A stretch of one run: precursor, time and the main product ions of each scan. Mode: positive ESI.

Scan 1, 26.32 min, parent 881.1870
577.5007: I = 34, 578.5000: I = 23, 579.5008: I = 49, 580.4539: I = 56, 581.4666: I = 37, 597.4455: I = 2, 598.9240: I = 4, 599.4502: I = 100, 603.4636: I = 19, 604.4861: I = 8, 605.4204: I = 32, 606.5294: I = 47, 607.4869: I = 32, 625.4059: I = 75, 625.9431: I = 5, 863.5208: I = 21

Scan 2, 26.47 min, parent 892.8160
563.6437: I = 6, 565.4038: I = 6, 577.4120: I = 9, 578.5020: I = 10, 579.8132: I = 12, 590.4949: I = 5, 591.4900: I = 21, 592.5906: I = 100, 593.6330: I = 100, 604.6417: I = 79, 605.6974: I = 26, 607.4545: I = 3, 617.5436: I = 12, 618.4520: I = 33, 619.3880: I = 32, 633.5773: I = 8, 874.5963: I = 6, 875.1294: I = 8, 875.6913: I = 17

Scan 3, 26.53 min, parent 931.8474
263.2249: I = 4, 435.4068: I = 2, 518.4985: I = 2, 577.6186: I = 13, 578.5733: I = 9, 579.7748: I = 3, 580.7792: I = 3, 603.4554: I = 5, 604.4263: I = 33, 605.4469: I = 17, 606.4755: I = 11, 607.6887: I = 3, 630.5332: I = 15, 631.4539: I = 40, 632.2668: I = 31, 632.8177: I = 24, 658.7226: I = 7, 896.7013: I = 19, 914.6985: I = 100

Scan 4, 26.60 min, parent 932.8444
318.3542: I = 3, 342.2789: I = 4, 576.7358: I = 4, 578.5980: I = 6, 579.6332: I = 2, 602.6207: I = 4, 603.5075: I = 12, 604.4949: I = 34, 605.5777: I = 22, 607.4417: I = 3, 631.7620: I = 8, 632.5464: I = 52, 633.4529: I = 66, 634.7127: I = 5, 658.5463: I = 3, 659.6607: I = 5, 897.8980: I = 6, 915.6053: I = 100

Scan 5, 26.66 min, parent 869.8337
252.2616: I = 2, 265.1944: I = 2, 537.6174: I = 5, 563.9545: I = 2, 565.6168: I = 9, 584.6224: I = 4, 585.5825: I = 6, 586.6597: I = 5, 587.3664: I = 39, 591.3242: I = 13, 591.8605: I = 2, 599.4860: I = 64, 612.5851: I = 8, 613.5932: I = 100, 627.5982: I = 2

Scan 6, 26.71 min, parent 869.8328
563.2600: I = 3, 565.5862: I = 15, 573.4073: I = 6, 577.4420: I = 22, 585.4158: I = 10, 586.6356: I = 3, 587.4298: I = 49, 591.4819: I = 21, 599.4181: I = 59, 601.5150: I = 3, 612.4703: I = 4, 613.3765: I = 100, 627.5135: I = 5

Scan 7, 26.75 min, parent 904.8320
575.4714: I = 5, 577.4438: I = 82, 603.4658: I = 35, 604.3988: I = 5, 605.4584: I = 100, 607.4984: I = 3, 631.4789: I = 78, 887.6030: I = 25

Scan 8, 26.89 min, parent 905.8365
575.4865: I = 2, 576.4433: I = 5, 577.4510: I = 54, 578.4698: I = 72, 603.5057: I = 25, 604.4725: I = 43, 605.4967: I = 65, 606.4922: I = 100, 607.5568: I = 2, 608.5065: I = 4, 631.5063: I = 44, 632.4841: I = 73, 633.4985: I = 2, 634.5648: I = 2, 887.4605: I = 3, 888.4797: I = 29

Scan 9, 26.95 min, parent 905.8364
575.3551: I = 4, 576.5082: I = 3, 577.4713: I = 60, 578.4346: I = 73, 603.5074: I = 27, 604.4727: I = 42, 605.5027: I = 67, 606.4622: I = 100, 607.3866: I = 3, 608.5020: I = 4, 631.4725: I = 49, 632.4664: I = 78, 634.6030: I = 3, 887.5017: I = 4, 888.5607: I = 35

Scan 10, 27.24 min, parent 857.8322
542.4630: I = 100, 556.4425: I = 18, 579.3995: I = 2, 584.4998: I = 99, 601.3304: I = 5, 640.5096: I = 20

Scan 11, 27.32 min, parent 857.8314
541.8704: I = 3, 542.4594: I = 100, 556.4977: I = 20, 573.4971: I = 3, 579.4165: I = 3, 584.5277: I = 89, 601.4132: I = 9, 640.5917: I = 19

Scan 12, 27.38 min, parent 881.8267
341.2816: I = 9, 341.8182: I = 3, 398.2280: I = 4, 551.4005: I = 7, 552.4949: I = 6, 577.5294: I = 32, 578.6215: I = 15, 579.4764: I = 50, 580.5225: I = 55, 581.6816: I = 30, 582.6263: I = 8, 592.3233: I = 4, 592.8683: I = 6, 599.4224: I = 100, 605.4979: I = 5, 606.7309: I = 10, 607.5182: I = 35, 608.4003: I = 34, 625.4990: I = 47, 637.9810: I = 11, 865.0056: I = 11

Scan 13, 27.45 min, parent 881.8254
577.5905: I = 19, 580.6880: I = 10, 597.3636: I = 2, 599.5443: I = 100, 608.6903: I = 8, 625.6650: I = 78

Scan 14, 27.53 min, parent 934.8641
603.6733: I = 15, 604.3942: I = 57, 604.9617: I = 20, 607.6364: I = 6, 608.6364: I = 6, 633.5659: I = 100, 634.5543: I = 80, 635.6133: I = 78, 650.6364: I = 7, 651.7664: I = 17, 652.6903: I = 16, 660.2728: I = 6, 662.8182: I = 5, 917.7291: I = 50

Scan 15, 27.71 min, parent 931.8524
341.9632: I = 5, 578.7705: I = 4, 601.6484: I = 19, 602.5106: I = 28, 603.6340: I = 42, 604.5024: I = 28, 605.3879: I = 4, 606.5111: I = 13, 621.6253: I = 17, 629.4582: I = 10, 630.4996: I = 10, 631.3644: I = 50, 632.6205: I = 100, 633.5389: I = 8, 634.5498: I = 18, 649.7281: I = 7, 657.7343: I = 12, 658.7764: I = 10, 660.5408: I = 5, 675.7679: I = 4, 897.1382: I = 8, 914.7311: I = 86

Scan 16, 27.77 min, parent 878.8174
551.4283: I = 5, 577.4366: I = 90, 579.4550: I = 66, 605.4359: I = 100, 861.6033: I = 14

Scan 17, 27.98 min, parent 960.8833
360.3090: I = 2, 602.5900: I = 2, 603.5004: I = 15, 604.4821: I = 51, 605.5624: I = 53, 631.6183: I = 12, 632.5617: I = 33, 633.5870: I = 35, 638.7682: I = 2, 659.4807: I = 29, 660.5275: I = 98, 661.5410: I = 95, 662.5477: I = 3, 663.5153: I = 6, 687.3267: I = 2, 687.9621: I = 3, 824.7758: I = 3, 925.7205: I = 5, 942.9540: I = 3, 943.7794: I = 100

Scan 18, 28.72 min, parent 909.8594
578.4218: I = 85, 579.5133: I = 80, 580.5984: I = 35, 599.4503: I = 6, 605.3132: I = 20, 606.5405: I = 16, 607.0491: I = 6, 607.6726: I = 20, 608.4725: I = 42, 609.5385: I = 66, 610.5245: I = 40, 627.4796: I = 18, 634.6208: I = 38, 635.5382: I = 100, 636.5435: I = 48, 653.5538: I = 7, 892.6438: I = 39

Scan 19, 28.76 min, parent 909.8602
577.4922: I = 15, 578.5890: I = 85, 579.4482: I = 100, 580.4514: I = 64, 581.5858: I = 6, 599.6516: I = 10, 605.4486: I = 7, 606.4600: I = 15, 607.4676: I = 26, 608.3634: I = 56, 609.4210: I = 69, 610.6100: I = 49, 625.4618: I = 14, 626.1309: I = 4, 627.4904: I = 21, 633.5950: I = 4, 634.6198: I = 31, 635.5761: I = 95, 636.6198: I = 60, 653.6425: I = 15, 892.1330: I = 4, 892.7059: I = 33

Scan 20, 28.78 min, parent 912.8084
577.4668: I = 22, 578.4445: I = 13, 599.3908: I = 95, 600.4042: I = 70, 605.5220: I = 7, 606.5652: I = 5, 607.5155: I = 16, 608.4976: I = 12, 627.4586: I = 27, 628.4903: I = 20, 629.5082: I = 45, 630.5085: I = 36, 633.5020: I = 25, 634.5065: I = 28, 654.9183: I = 2, 655.5049: I = 100, 656.4846: I = 86

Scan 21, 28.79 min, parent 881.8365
551.3347: I = 15, 552.4636: I = 43, 577.6068: I = 22, 579.5337: I = 21, 580.5631: I = 57, 593.7755: I = 3, 599.4467: I = 100, 603.5615: I = 18, 607.5266: I = 21, 608.5735: I = 92, 625.6104: I = 46, 627.4684: I = 4, 862.4050: I = 2

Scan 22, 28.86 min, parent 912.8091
577.4052: I = 19, 578.4562: I = 19, 599.4186: I = 87, 600.4402: I = 84, 601.4376: I = 2, 605.4433: I = 6, 606.4838: I = 7, 607.5627: I = 12, 608.5206: I = 16, 627.4540: I = 24, 628.4990: I = 28, 629.4705: I = 43, 630.4475: I = 54, 633.4826: I = 24, 634.4828: I = 33, 655.4449: I = 81, 656.4479: I = 100

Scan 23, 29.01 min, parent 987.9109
633.6583: I = 10, 634.6841: I = 8, 687.0000: I = 2, 688.6329: I = 11, 731.7727: I = 6, 927.6868: I = 7, 941.8182: I = 2, 942.7626: I = 7, 953.1107: I = 19, 970.0409: I = 22, 970.7841: I = 100, 978.8593: I = 10

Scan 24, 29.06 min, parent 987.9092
577.4545: I = 4, 604.6290: I = 28, 633.6364: I = 5, 638.4968: I = 10, 656.5544: I = 18, 664.3636: I = 4, 687.5003: I = 8, 688.5024: I = 8, 714.5905: I = 17, 800.7273: I = 4, 919.7360: I = 45, 927.6447: I = 22, 970.1850: I = 24, 970.7936: I = 100, 978.3167: I = 13

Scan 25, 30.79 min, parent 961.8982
578.6773: I = 12, 603.6838: I = 16, 604.6353: I = 62, 634.6824: I = 13, 635.3275: I = 15, 661.5455: I = 6, 662.6038: I = 100, 688.6364: I = 4, 879.7273: I = 6, 944.5981: I = 9

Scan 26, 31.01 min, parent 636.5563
337.2470: I = 20, 339.2663: I = 16, 365.3269: I = 9, 434.3210: I = 4, 437.4175: I = 4, 439.3280: I = 5, 467.4976: I = 4, 499.6797: I = 6, 519.1461: I = 4, 553.7770: I = 4, 566.2332: I = 4, 567.6614: I = 21, 568.5909: I = 100, 589.9157: I = 5, 591.4088: I = 4, 593.0424: I = 5, 601.5017: I = 63, 608.4928: I = 4, 619.0102: I = 29, 619.5839: I = 37

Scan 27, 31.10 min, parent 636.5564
337.2619: I = 6, 339.1857: I = 19, 423.2292: I = 5, 460.7810: I = 4, 473.6890: I = 3, 486.8632: I = 3, 500.9616: I = 4, 505.6006: I = 4, 510.9489: I = 4, 566.0397: I = 3, 567.7616: I = 15, 568.7065: I = 100, 590.8571: I = 10, 601.4926: I = 44, 606.7715: I = 5, 607.3162: I = 5, 618.5391: I = 8, 619.4774: I = 66

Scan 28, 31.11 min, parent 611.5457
221.1721: I = 10, 222.1000: I = 8, 267.0840: I = 8, 267.9963: I = 6, 281.1284: I = 10, 282.0862: I = 5, 314.3207: I = 4, 354.9830: I = 77, 355.9712: I = 100, 357.0888: I = 2, 371.0997: I = 4, 371.9648: I = 3, 474.8900: I = 5, 542.8201: I = 32, 543.7941: I = 6, 576.5289: I = 6, 590.8820: I = 3, 593.9108: I = 10, 594.5895: I = 3

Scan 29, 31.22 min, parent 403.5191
259.0492: I = 15, 263.1390: I = 15, 271.2249: I = 12, 283.2336: I = 18, 311.1818: I = 5, 333.6859: I = 14, 334.9313: I = 100, 336.0909: I = 6, 343.0919: I = 20, 357.0109: I = 27, 361.9646: I = 38, 366.8694: I = 16, 373.2285: I = 29, 385.1454: I = 89, 386.2068: I = 20, 389.1867: I = 60

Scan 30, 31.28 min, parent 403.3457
133.0909: I = 5, 134.9091: I = 4, 203.0909: I = 4, 241.7273: I = 4, 256.9975: I = 30, 287.0000: I = 4, 304.7904: I = 30, 334.9546: I = 17, 342.9595: I = 54, 343.9545: I = 11, 344.7273: I = 4, 357.0367: I = 100, 361.8858: I = 66, 362.6841: I = 10, 374.1818: I = 4, 385.2671: I = 55, 386.1356: I = 17

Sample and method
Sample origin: Mus musculus
Mass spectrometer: LTQ-FT Thermo Scientific
Sample: treatment: fed high-fat diet; method: TG positive mode LC-MS, LTQ ion trap; material: hepatocyte lipid droplets; genotype: wild type
Data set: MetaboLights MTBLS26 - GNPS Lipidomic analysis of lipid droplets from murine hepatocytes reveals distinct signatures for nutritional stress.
